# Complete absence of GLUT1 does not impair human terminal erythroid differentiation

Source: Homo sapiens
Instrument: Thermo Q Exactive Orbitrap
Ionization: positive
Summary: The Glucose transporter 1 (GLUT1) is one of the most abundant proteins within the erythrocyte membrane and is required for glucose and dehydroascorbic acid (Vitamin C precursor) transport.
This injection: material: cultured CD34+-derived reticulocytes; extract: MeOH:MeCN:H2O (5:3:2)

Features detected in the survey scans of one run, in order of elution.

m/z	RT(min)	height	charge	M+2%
672.442	2.98	1.1e4	-	-
169.145	2.98	8.5e3	-	-
423.346	2.98	8.2e3	-	-
68.994	2.98	7.9e3	-	-
685.434	2.99	1.8e5	-	-
663.452	2.99	1.1e5	1	11
748.526	2.99	5.7e4	1	-
391.329	2.99	5.5e4	-	-
172.956	2.99	3.1e4	-	-
587.514	2.99	2.2e4	1	-
701.410	2.99	1.3e4	-	-
682.486	2.99	8.8e3	-	-
111.522	2.99	8.5e3	-	-
144.102	2.99	7.3e3	-	-
213.983	2.99	7.2e3	-	-
70.049	2.99	6.9e3	-	-
708.510	3.00	1.6e5	1	13
609.496	3.00	2.6e4	1	-
770.508	3.00	2.0e4	-	-
643.090	3.00	1.7e4	-	-
107.967	3.00	7.4e3	-	-
159.969	3.01	1.1e4	-	-
111.092	3.02	1.2e5	-	-
87.092	3.02	9.1e4	-	-
686.438	3.02	8.5e4	-	-
680.479	3.02	7.3e4	1	-
138.102	3.02	3.7e4	-	-
109.076	3.02	3.6e4	-	-
328.321	3.02	3.2e4	-	-
99.092	3.02	3.1e4	-	-
150.102	3.02	2.1e4	-	-
125.107	3.02	2.0e4	-	-
580.360	3.02	1.9e4	-	-
152.118	3.02	1.9e4	-	-
141.983	3.02	1.5e4	-	-
384.346	3.02	1.2e4	-	-
153.077	3.02	1.2e4	-	-
194.140	3.02	1.2e4	-	-
90.508	3.02	1.1e4	-	-
593.417	3.02	8.7e3	-	-
813.516	3.02	7.1e3	-	-
555.176	3.02	6.9e3	-	-
274.274	3.02	6.7e3	-	-
229.136	3.02	6.7e3	-	-
139.098	3.02	6.5e3	-	-
406.328	3.02	1.7e4	-	-
200.995	3.02	1.6e4	-	-
409.331	3.03	6.7e4	-	-
479.261	3.03	5.6e4	1	-
431.313	3.03	5.2e4	1	-
116.082	3.03	6.5e3	-	-
395.315	3.04	3.4e4	-	-
417.297	3.04	2.5e4	-	-
385.234	3.04	8.9e3	-	-
249.185	3.05	2.3e4	-	-
188.092	3.05	6.8e3	-	-
110.522	3.06	2.1e4	-	-
149.045	3.06	7.0e3	-	-
137.025	3.06	6.7e3	-	-
385.346	3.07	1.4e4	-	-
557.094	3.08	7.9e4	1	37
564.196	3.08	5.5e4	1	29
89.507	3.08	3.9e4	-	-
322.077	3.08	1.5e4	-	-
520.355	3.08	7.9e3	-	-
85.077	3.08	2.8e5	-	-
99.056	3.08	2.7e5	-	-
163.098	3.08	9.9e4	-	-
541.120	3.08	9.2e4	1	27
87.092	3.08	8.3e4	-	-
126.103	3.08	8.3e4	-	-
153.113	3.08	4.4e4	-	-
365.232	3.08	2.7e4	-	-
406.259	3.08	2.6e4	-	-
688.620	3.08	1.3e4	1	-
519.139	3.08	1.2e4	-	-
503.107	3.08	7.3e3	-	-
281.051	3.09	2.6e4	-	-
415.036	3.09	1.2e4	-	-
821.523	3.10	1.1e4	-	-
520.139	3.10	8.2e3	-	-
299.061	3.10	8.0e3	-	-
633.149	3.11	1.4e5	1	39
223.063	3.11	1.3e5	-	-
371.101	3.11	1.2e5	1	14
656.225	3.11	7.3e4	-	-
830.565	3.11	6.3e4	1	-
807.569	3.11	5.7e4	-	-
657.225	3.11	5.1e4	-	-
445.119	3.11	3.9e4	1	-
355.069	3.11	3.6e4	-	-
658.223	3.11	3.6e4	-	-
809.665	3.11	3.1e4	-	-
812.543	3.11	2.8e4	1	-
797.622	3.11	2.2e4	-	-
755.538	3.11	2.2e4	-	-
774.564	3.11	2.1e4	-	-
463.377	3.11	1.9e4	-	-
646.612	3.11	1.6e4	-	-
248.059	3.11	1.5e4	-	-
475.297	3.11	1.5e4	-	-
224.062	3.11	1.4e4	-	-
649.123	3.11	1.4e4	-	-
800.579	3.11	1.3e4	1	-
642.578	3.11	1.3e4	-	-
819.605	3.11	1.2e4	1	-
803.537	3.11	1.1e4	-	-
824.648	3.11	9.6e3	-	-
838.630	3.11	8.6e3	-	-
389.111	3.11	8.6e3	-	-
492.323	3.11	8.6e3	-	-
773.624	3.11	8.4e3	-	-
723.540	3.11	8.3e3	-	-
771.606	3.11	7.9e3	-	-
118.065	3.11	7.5e3	-	-
353.229	3.11	7.1e3	-	-
190.071	3.11	6.9e3	-	-
443.204	3.11	6.5e3	-	-
859.585	3.11	6.3e3	-	-
780.550	3.12	2.6e5	-	-
503.370	3.12	8.3e4	1	-
669.597	3.12	4.5e4	-	-
810.595	3.12	3.8e4	1	-
726.561	3.12	3.4e4	-	-
828.550	3.12	2.7e4	1	-
768.586	3.12	2.6e4	-	-
601.486	3.12	1.5e4	1	-
778.534	3.12	1.4e4	1	-
797.586	3.12	1.2e4	-	-
401.341	3.12	1.2e4	-	-
433.298	3.12	8.1e3	-	-
547.357	3.12	7.3e3	-	-
734.562	3.12	7.0e3	-	-
622.442	3.12	6.9e3	-	-
971.584	3.13	3.2e4	1	-
818.561	3.13	1.6e4	1	-
792.587	3.13	9.9e3	-	-
823.637	3.13	8.1e3	-	-
854.565	3.13	6.7e3	-	-
808.583	3.14	1.2e5	1	-
140.068	3.14	8.6e4	-	-
754.534	3.14	4.8e4	-	-
270.279	3.14	4.7e4	-	-
834.598	3.14	3.4e4	1	-
89.507	3.14	3.1e4	-	-
907.771	3.14	2.2e4	1	-
822.563	3.14	1.8e4	1	-
802.596	3.14	1.4e4	-	-
614.547	3.14	1.3e4	1	-
775.568	3.14	9.1e3	-	-
771.512	3.14	9.0e3	-	-
339.287	3.14	8.9e3	-	-
717.635	3.14	8.5e3	-	-
838.557	3.14	7.7e3	-	-
769.671	3.14	7.7e3	-	-
788.551	3.14	7.2e3	-	-
767.575	3.14	6.5e3	-	-
774.600	3.14	6.3e3	-	-
750.542	3.15	1.7e5	1	-
781.554	3.15	1.2e5	-	-
441.333	3.15	1.1e5	1	-
668.594	3.15	1.0e5	-	-
641.478	3.15	4.0e4	1	18
776.556	3.15	3.5e4	1	-
796.544	3.15	3.0e4	1	-
665.568	3.15	2.8e4	1	-
824.577	3.15	2.6e4	1	-
818.600	3.15	2.4e4	-	-
820.519	3.15	2.4e4	-	-
832.580	3.15	2.3e4	1	-
546.353	3.15	2.1e4	-	-
810.667	3.15	2.0e4	-	-
419.351	3.15	2.0e4	-	-
586.516	3.15	1.9e4	1	-
856.582	3.15	1.7e4	1	100
802.533	3.15	1.7e4	-	-
840.571	3.15	1.6e4	1	-
670.606	3.15	1.6e4	1	-
794.602	3.15	1.5e4	1	-
770.601	3.15	1.4e4	-	-
497.279	3.15	1.4e4	-	-
769.590	3.15	1.3e4	-	-
619.527	3.15	1.3e4	-	-
881.756	3.15	1.2e4	1	-
737.568	3.15	1.0e4	-	-
757.556	3.15	1.0e4	-	-
798.561	3.15	9.7e3	-	-
487.360	3.15	9.3e3	-	-
730.538	3.15	9.3e3	-	-
904.474	3.15	8.7e3	1	-
798.626	3.15	8.2e3	-	-
161.132	3.15	7.6e3	-	-
848.576	3.15	7.1e3	-	-
775.637	3.15	7.1e3	-	-
193.159	3.15	7.0e3	-	-
825.650	3.15	6.3e3	-	-
457.328	3.15	1.7e4	-	-
640.563	3.15	1.0e4	-	-
563.406	3.15	9.4e3	-	-
752.518	3.15	7.6e3	-	-
